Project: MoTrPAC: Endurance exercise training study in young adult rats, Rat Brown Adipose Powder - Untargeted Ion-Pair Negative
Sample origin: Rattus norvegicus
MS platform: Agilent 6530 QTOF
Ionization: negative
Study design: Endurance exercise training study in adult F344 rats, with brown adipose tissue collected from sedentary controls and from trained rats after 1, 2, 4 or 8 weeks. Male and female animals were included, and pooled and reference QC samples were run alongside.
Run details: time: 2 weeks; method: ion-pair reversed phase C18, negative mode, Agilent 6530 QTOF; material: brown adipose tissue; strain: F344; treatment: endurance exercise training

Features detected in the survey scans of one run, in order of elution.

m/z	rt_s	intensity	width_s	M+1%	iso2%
494.278	873	4.1e3	13	-	-
1037.994	873	4.0e3	15	-	-
586.280	873	4.0e3	5	-	-
1066.271	873	3.5e3	5	40	-
291.186	873	3.5e3	4	-	-
1013.995	873	2.5e3	12	-	-
295.216	873	2.5e3	4	-	-
756.222	873	2.1e3	4	-	-
973.999	873	2.1e3	12	-	-
581.312	874	6.6e3	4	-	-
611.360	874	6.0e3	11	32	-
1081.997	874	2.5e3	4	-	-
1196.006	874	2.5e3	10	-	-
1049.994	874	2.2e3	6	-	-
126.984	874	2.1e3	8	-	-
283.230	875	4.4e3	4	-	-
974.253	875	4.3e3	5	45	-
494.313	875	3.3e3	8	-	-
730.595	875	2.8e3	9	42	-
1039.995	875	2.4e3	6	-	-
998.257	875	2.2e3	6	-	-
990.966	876	6.0e3	17	-	-
1075.946	876	5.3e3	9	-	-
529.315	876	5.1e3	5	-	-
402.281	876	2.2e3	34	-	-
227.196	877	7.4e3	5	-	-
314.161	877	6.1e3	5	-	-
543.354	877	3.7e3	5	-	-
688.205	877	3.0e3	5	-	-
527.310	877	2.6e3	7	-	-
390.297	877	2.1e3	42	-	-
653.063	877	2.1e3	9	-	-
900.233	878	9.2e3	5	-	-
505.336	878	8.5e3	7	29	-
808.580	878	8.3e3	11	-	-
985.213	878	8.2e3	10	38	-
362.183	878	7.5e3	5	-	-
567.093	878	5.6e3	9	-	-
844.928	878	5.5e3	6	-	-
816.264	878	4.9e3	5	-	-
323.162	878	4.8e3	8	-	-
497.286	878	4.3e3	5	-	-
767.430	878	3.6e3	5	-	-
1160.922	878	3.3e3	14	-	-
1071.193	878	3.1e3	8	-	-
902.241	878	2.5e3	8	-	-
293.172	878	2.4e3	7	-	-
981.000	878	2.3e3	11	-	-
1156.166	878	2.3e3	10	-	-
1084.008	878	2.3e3	12	-	-
1138.023	878	2.3e3	13	-	-
732.286	878	2.2e3	9	-	-
631.298	878	2.1e3	8	-	-
1046.016	878	2.1e3	15	-	-
1192.021	878	2.0e3	16	-	-
1076.975	879	2.0e3	16	-	-
557.415	880	6.6e3	6	-	-
363.179	880	3.3e3	5	-	-
612.368	880	2.8e3	5	-	-
1070.188	881	5.9e3	10	-	-
374.157	881	2.6e3	9	-	-
1021.318	881	2.4e3	7	-	-
565.321	881	2.3e3	11	-	-
1100.017	881	2.0e3	17	-	-
1000.283	882	9.2e3	8	-	-
393.164	882	8.7e3	8	-	-
905.992	882	7.8e3	11	34	19
824.538	882	6.2e3	6	-	-
816.268	882	5.3e3	4	49	-
1155.167	882	5.0e3	4	-	-
1064.436	882	3.9e3	6	49	31
494.286	882	3.8e3	11	-	-
752.479	882	3.4e3	7	42	-
979.461	882	3.4e3	6	-	-
603.296	882	3.3e3	5	-	-
1149.415	882	2.8e3	6	75	-
991.988	882	2.6e3	18	-	-
578.364	882	2.5e3	9	-	-
397.218	883	8.2e3	5	-	-
555.333	883	5.0e3	5	38	-
730.605	883	3.0e3	11	54	-
526.306	883	2.8e3	5	-	-
497.305	883	2.1e3	9	-	-
643.285	884	5.3e3	9	-	-
474.339	884	2.8e3	6	-	-
567.341	885	6.0e3	6	-	-
441.244	885	4.8e3	6	-	-
540.304	885	4.6e3	6	-	-
328.192	885	3.8e3	8	-	-
520.258	885	3.2e3	6	-	-
953.428	885	3.2e3	11	-	-
1038.404	885	2.7e3	6	-	-
562.284	885	2.6e3	6	-	-
931.445	885	2.5e3	5	-	-
874.204	886	1.0e4	5	-	-
571.843	886	6.5e3	7	-	-
486.866	886	6.1e3	11	-	-
959.179	886	6.1e3	5	45	-
826.780	886	5.3e3	9	-	-
494.296	886	4.7e3	11	-	-
489.355	886	3.3e3	11	-	-
522.302	887	9.5e3	7	-	-
656.830	887	5.7e3	7	-	-
911.761	887	4.4e3	7	-	-
894.945	887	4.4e3	7	-	-
850.215	887	3.7e3	5	-	-
489.367	887	3.3e3	10	-	-
1046.341	887	2.9e3	7	-	-
570.316	887	2.5e3	11	-	-
382.130	887	2.2e3	14	-	-
779.211	890	3.7e3	5	-	-
545.282	890	3.0e3	15	-	-
829.294	890	2.7e3	10	55	-
520.268	891	9.1e3	7	29	-
531.273	891	6.4e3	6	-	-
552.332	891	5.1e3	6	31	-
848.452	891	4.3e3	4	54	-
933.428	891	2.6e3	4	53	-
659.343	891	2.5e3	13	-	-
826.468	892	8.7e3	4	48	19
670.234	892	8.7e3	4	27	-
976.306	892	7.9e3	7	48	20
653.300	892	7.2e3	8	37	-
407.188	892	6.8e3	12	-	-
651.375	892	6.7e3	9	-	-
673.358	892	6.2e3	8	43	-
557.384	892	6.2e3	6	-	-
755.211	892	5.2e3	5	31	-
840.189	892	4.2e3	4	30	-
378.157	892	4.1e3	4	-	-
496.143	892	4.1e3	12	-	-
669.298	892	2.9e3	5	-	-
818.499	892	2.2e3	5	-	-
1089.994	892	2.1e3	14	-	-
1019.609	893	4.9e3	4	-	-
1124.652	893	3.8e3	4	-	-
646.233	893	3.8e3	5	-	-
592.251	893	3.4e3	4	-	-
132.924	893	3.0e3	13	-	-
335.189	893	2.8e3	5	-	-
415.353	893	2.2e3	6	-	-
836.253	894	8.7e3	6	-	-
929.494	894	7.9e3	6	60	-
561.256	894	7.4e3	6	-	-
921.230	894	6.7e3	6	-	-
1014.472	894	4.6e3	6	55	-
531.347	894	4.6e3	4	-	-
920.026	894	3.8e3	12	-	-
1099.448	894	3.7e3	6	-	-
1006.207	894	3.6e3	6	-	-
802.469	894	3.5e3	6	50	29
830.503	894	3.1e3	4	-	-
566.332	894	2.9e3	9	-	-
1184.426	894	2.7e3	4	-	-
637.361	894	2.1e3	8	-	-
665.094	895	1.0e4	12	25	-
367.216	895	7.6e3	5	-	-
750.072	895	6.9e3	12	27	-
835.049	895	5.5e3	12	-	-
1005.005	895	3.1e3	12	-	-
928.288	895	2.8e3	8	-	-
1013.266	895	2.4e3	8	45	-
303.234	895	2.4e3	5	-	-
835.511	895	2.1e3	5	-	-
812.456	896	2.5e3	9	-	-
621.305	897	9.1e3	6	-	-
714.297	897	6.8e3	6	-	-
811.515	897	6.6e3	4	61	-
892.516	897	6.3e3	5	52	-
1026.322	897	4.4e3	7	49	-
972.370	897	3.4e3	6	-	-
944.942	897	3.2e3	7	-	-
435.211	897	2.8e3	5	-	-
799.275	897	2.7e3	7	-	-
977.493	897	2.4e3	8	-	-
884.252	897	2.1e3	10	-	-
436.252	897	2.1e3	7	-	-
161.094	897	2.0e3	6	-	-
1002.321	898	5.3e3	8	53	-
953.495	898	5.3e3	5	62	-
411.242	898	4.4e3	5	-	-
482.348	898	3.8e3	6	-	-
1038.471	898	3.8e3	5	50	-
740.257	898	3.1e3	6	-	-
833.497	898	2.7e3	5	-	-
1148.652	899	9.9e3	4	65	-
1043.610	899	7.9e3	4	61	26
945.231	899	7.0e3	7	42	-
687.325	899	6.4e3	5	38	-
1091.643	899	4.0e3	7	58	31
1030.209	899	4.0e3	9	41	-
854.500	899	3.4e3	5	47	-
1128.590	899	3.2e3	6	80	-
446.287	899	2.1e3	4	-	-
925.166	899	2.1e3	6	-	-
1123.449	899	2.0e3	10	-	-
573.298	900	9.0e3	4	-	-
741.246	900	6.4e3	5	32	-
557.362	900	5.0e3	4	45	-
684.350	900	4.8e3	6	53	-
826.224	900	4.5e3	5	-	-
1114.626	900	4.5e3	5	-	-
1115.186	900	3.2e3	5	-	-
455.269	900	2.5e3	4	-	-
911.201	900	2.5e3	4	-	-
948.371	901	9.1e3	5	43	22
543.307	901	8.6e3	6	-	-
655.423	901	8.4e3	5	44	-
1019.611	901	5.1e3	5	72	22
1090.622	901	4.7e3	5	-	-
646.234	901	4.4e3	6	-	-
1104.590	901	2.5e3	6	-	-
1074.317	901	2.2e3	11	56	-
663.325	902	1.0e4	5	33	-
561.257	902	1.0e4	6	30	-
995.610	902	8.8e3	4	50	22
660.350	902	8.5e3	5	45	-
540.334	902	4.5e3	7	48	-
1080.589	902	4.2e3	4	44	-
830.501	902	3.9e3	6	68	-
558.289	902	3.4e3	5	-	-
1097.679	902	3.2e3	5	-	-
731.211	902	2.9e3	6	-	-
1185.631	903	9.9e3	5	69	23
1006.208	903	8.6e3	6	41	12
1091.185	903	5.5e3	7	44	-
504.310	903	3.1e3	6	-	-
816.188	903	2.1e3	5	-	-
858.531	904	6.9e3	6	48	-
349.205	904	6.3e3	5	-	-
1176.164	904	4.2e3	7	31	-
544.283	904	3.5e3	18	-	-
943.509	904	2.9e3	6	58	-
594.267	904	2.7e3	12	-	-
447.216	904	2.4e3	5	-	-
509.155	905	6.4e3	12	26	-
433.236	905	6.4e3	6	27	-
496.232	905	4.8e3	8	-	-
608.347	905	4.0e3	5	-	-
251.202	905	2.9e3	4	-	-
671.354	905	2.7e3	6	50	-
679.304	905	2.6e3	5	-	-
471.263	905	2.3e3	23	-	-
1116.635	905	2.3e3	4	-	-
1081.248	905	2.2e3	6	39	-
601.409	905	2.2e3	4	-	-
1050.320	906	8.5e3	7	61	-
767.260	906	6.9e3	4	39	-
494.300	906	4.2e3	25	-	-
852.238	906	3.9e3	5	-	-
937.214	906	3.7e3	4	-	-
298.157	906	3.4e3	35	-	-
1072.300	906	2.7e3	6	39	-
472.301	906	2.6e3	4	-	-
631.336	907	1.0e4	5	42	-
628.361	907	4.1e3	6	45	-
611.272	907	3.3e3	6	-	-
571.397	907	2.5e3	4	-	-
569.321	907	2.4e3	12	-	-
452.278	908	7.8e3	6	34	-
834.532	908	4.4e3	6	50	-
639.326	908	4.4e3	6	-	-
1076.651	908	2.2e3	5	70	-
1048.363	908	2.0e3	7	-	-
571.854	909	8.1e3	14	-	-
982.209	909	8.0e3	6	-	-
573.423	909	5.5e3	6	39	-
1067.186	909	5.2e3	6	34	-
1052.653	909	4.8e3	5	47	-
316.921	909	4.1e3	12	-	-
1152.163	909	4.1e3	6	28	-
680.364	909	3.5e3	5	35	-
1137.630	909	2.6e3	4	-	-
919.510	909	2.2e3	5	54	-
522.285	910	1.0e4	6	37	-
826.787	910	5.4e3	12	-	-
1002.322	910	4.2e3	9	-	-
996.742	910	3.9e3	12	-	-
1081.720	910	3.1e3	10	-	-
607.261	910	2.9e3	5	-	-
486.876	911	7.1e3	13	-	-
741.809	911	6.5e3	12	-	-
679.110	911	5.3e3	10	25	-
764.087	911	4.4e3	11	-	-
911.764	911	4.3e3	12	-	-
656.366	911	4.2e3	5	44	-
473.232	911	4.2e3	5	-	-
572.306	911	3.5e3	6	41	-
593.366	911	3.3e3	6	37	-
425.181	911	2.9e3	12	-	-
849.065	911	2.8e3	11	37	-
1166.694	911	2.7e3	11	-	-
934.043	911	2.6e3	11	39	-
466.209	911	2.2e3	4	-	-
656.831	912	6.8e3	13	-	-
401.899	912	6.2e3	13	-	-
594.133	912	5.6e3	11	26	-
438.268	912	4.8e3	5	33	-
367.232	912	2.8e3	17	-	-
1019.019	912	2.4e3	6	-	-
502.295	913	3.7e3	5	-	-
719.275	913	3.1e3	4	-	-
801.531	913	2.5e3	4	-	-
205.083	913	2.3e3	7	-	-
301.218	914	1.1e4	5	23	-
607.336	914	1.0e4	6	-	-
716.256	914	9.3e3	5	29	-
673.368	914	7.7e3	5	35	-
801.234	914	7.5e3	5	-	-
549.319	914	5.9e3	6	40	-
886.211	914	5.4e3	5	31	-
458.349	914	5.1e3	5	36	-
604.361	914	4.8e3	6	48	-
461.322	914	4.5e3	6	26	-
971.189	914	4.4e3	5	-	-
648.249	914	4.0e3	5	-	-
670.393	914	3.9e3	4	-	-
1056.165	914	3.9e3	5	-	-
543.328	914	3.3e3	6	-	-
733.225	914	3.1e3	4	-	-
1141.146	914	2.9e3	5	-	-
570.328	914	2.6e3	13	-	-
461.366	914	2.5e3	6	-	-
665.341	914	2.5e3	5	-	-
161.094	914	2.4e3	5	-	-
804.252	914	2.3e3	4	-	-
568.328	914	2.1e3	6	-	-
753.291	915	8.8e3	5	-	-
585.304	915	7.8e3	7	-	-
563.272	915	7.7e3	5	24	-
469.284	915	7.4e3	5	-	-
838.269	915	6.4e3	5	37	-
684.408	915	4.6e3	5	36	-
923.247	915	4.5e3	4	-	-
1008.223	915	3.9e3	4	-	-
460.284	915	3.5e3	5	-	-
713.354	915	3.5e3	5	41	-
382.254	915	2.5e3	6	-	-
1093.200	915	2.4e3	4	-	-
652.385	915	2.3e3	6	-	-
398.328	915	2.3e3	6	-	-
528.312	916	6.6e3	4	-	-
513.310	916	5.7e3	4	-	-
924.371	916	5.2e3	5	44	-
1019.652	916	5.0e3	6	53	-
707.211	916	4.7e3	4	20	-
1163.644	916	3.4e3	4	-	-
974.628	916	2.4e3	3	-	-
1126.612	916	2.3e3	3	-	-
792.189	916	2.2e3	5	-	-
877.166	916	2.2e3	3	-	-
566.501	916	2.1e3	7	-	-
1041.632	916	2.1e3	4	-	-
1032.588	917	7.4e3	5	46	-
1078.668	917	6.9e3	4	59	-
622.234	917	6.0e3	5	-	-
534.283	917	4.0e3	5	-	-
1117.565	917	2.9e3	5	-	-
772.550	918	1.1e4	5	47	-
820.516	918	4.2e3	8	48	27
721.328	918	4.1e3	6	31	-
359.222	918	3.1e3	4	-	-
530.304	918	2.9e3	7	32	-
362.195	918	2.4e3	5	-	-
601.360	918	2.4e3	6	-	-
515.276	918	2.3e3	5	-	-
382.296	918	2.1e3	5	-	-
540.333	919	6.7e3	6	36	-
309.204	919	5.8e3	6	-	-
806.501	919	5.1e3	9	60	30
1134.657	919	5.0e3	4	67	25
528.474	919	3.5e3	23	38	-
1131.680	919	2.7e3	4	68	-
718.353	919	2.5e3	7	44	-
905.566	919	2.3e3	7	-	-
143.992	920	3.9e3	17	-	-
724.303	920	2.8e3	8	52	-
353.219	920	2.6e3	9	-	-
904.570	920	2.4e3	7	-	-
1045.666	921	9.4e3	6	61	29
950.387	921	4.9e3	5	47	15
484.365	921	4.9e3	7	35	-
381.247	921	3.8e3	12	-	-
1067.649	921	3.6e3	6	66	-
1152.626	921	2.8e3	5	58	-
608.357	921	2.7e3	7	-	-
494.214	921	2.2e3	6	-	-
792.485	921	2.1e3	8	56	-
619.319	922	9.7e3	6	38	16
982.208	922	9.3e3	15	34	13
572.317	922	8.9e3	6	30	11
1067.185	922	7.4e3	6	26	-
413.292	922	4.6e3	5	-	-
742.271	922	3.2e3	5	33	-
569.344	922	2.9e3	7	-	-
487.340	922	2.9e3	6	-	-
1026.319	922	2.6e3	9	49	-
827.251	922	2.4e3	5	-	-
1094.650	922	2.1e3	4	65	-
321.211	923	7.7e3	5	21	-
